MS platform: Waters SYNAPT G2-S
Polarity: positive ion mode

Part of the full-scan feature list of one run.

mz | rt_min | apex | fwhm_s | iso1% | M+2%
523.5994 | 16.24 | 7.5e2 | 135 | - | -
760.5726 | 16.24 | 6.8e2 | 49 | - | -
816.6329 | 16.24 | 6.7e2 | 20 | - | -
773.5700 | 16.24 | 6.5e2 | 45 | - | -
327.9661 | 16.24 | 6.4e2 | 135 | - | -
607.3857 | 16.24 | 6.4e2 | 29 | - | -
759.6651 | 16.24 | 3.7e2 | 33 | - | -
763.2097 | 16.30 | 1.9e3 | 25 | - | -
813.6170 | 16.30 | 9.9e2 | 42 | 68 | -
787.5939 | 16.30 | 7.9e2 | 33 | 69 | -
768.7153 | 16.30 | 5.7e2 | 49 | - | -
281.1876 | 16.30 | 4.9e2 | 24 | - | -
578.1233 | 16.30 | 4.0e2 | 57 | - | -
696.6489 | 16.38 | 1.3e3 | 66 | - | -
614.1755 | 16.38 | 1.1e3 | 83 | 46 | -
227.2006 | 16.38 | 8.2e2 | 214 | - | -
668.6272 | 16.38 | 6.7e2 | 42 | - | -
837.6013 | 16.38 | 6.0e2 | 32 | - | -
761.5876 | 16.38 | 5.7e2 | 130 | - | -
666.6352 | 16.38 | 5.0e2 | 29 | - | -
224.1647 | 16.38 | 4.7e2 | 57 | - | -
703.5031 | 16.38 | 4.2e2 | 44 | - | -
787.6064 | 16.44 | 1.8e3 | 54 | - | -
150.1129 | 16.44 | 9.0e2 | 57 | - | -
465.3446 | 16.44 | 7.5e2 | 62 | - | -
669.6210 | 16.44 | 6.1e2 | 73 | - | -
297.0457 | 16.44 | 5.6e2 | 81 | - | -
628.4978 | 16.44 | 5.5e2 | 61 | - | -
133.1008 | 16.44 | 4.6e2 | 37 | - | -
540.1603 | 16.44 | 3.4e2 | 45 | - | -
751.2200 | 16.52 | 1.7e3 | 49 | - | -
751.2389 | 16.52 | 1.7e3 | 29 | - | -
256.2641 | 16.52 | 7.2e2 | 41 | - | -
841.6489 | 16.52 | 6.5e2 | 57 | - | -
354.2845 | 16.52 | 6.1e2 | 212 | - | -
236.2017 | 16.52 | 4.6e2 | 57 | - | -
813.5963 | 16.52 | 4.4e2 | 52 | - | -
551.6307 | 16.58 | 4.4e3 | 143 | 19 | -
843.6650 | 16.58 | 1.9e3 | 29 | - | -
584.4694 | 16.58 | 6.7e2 | 49 | - | -
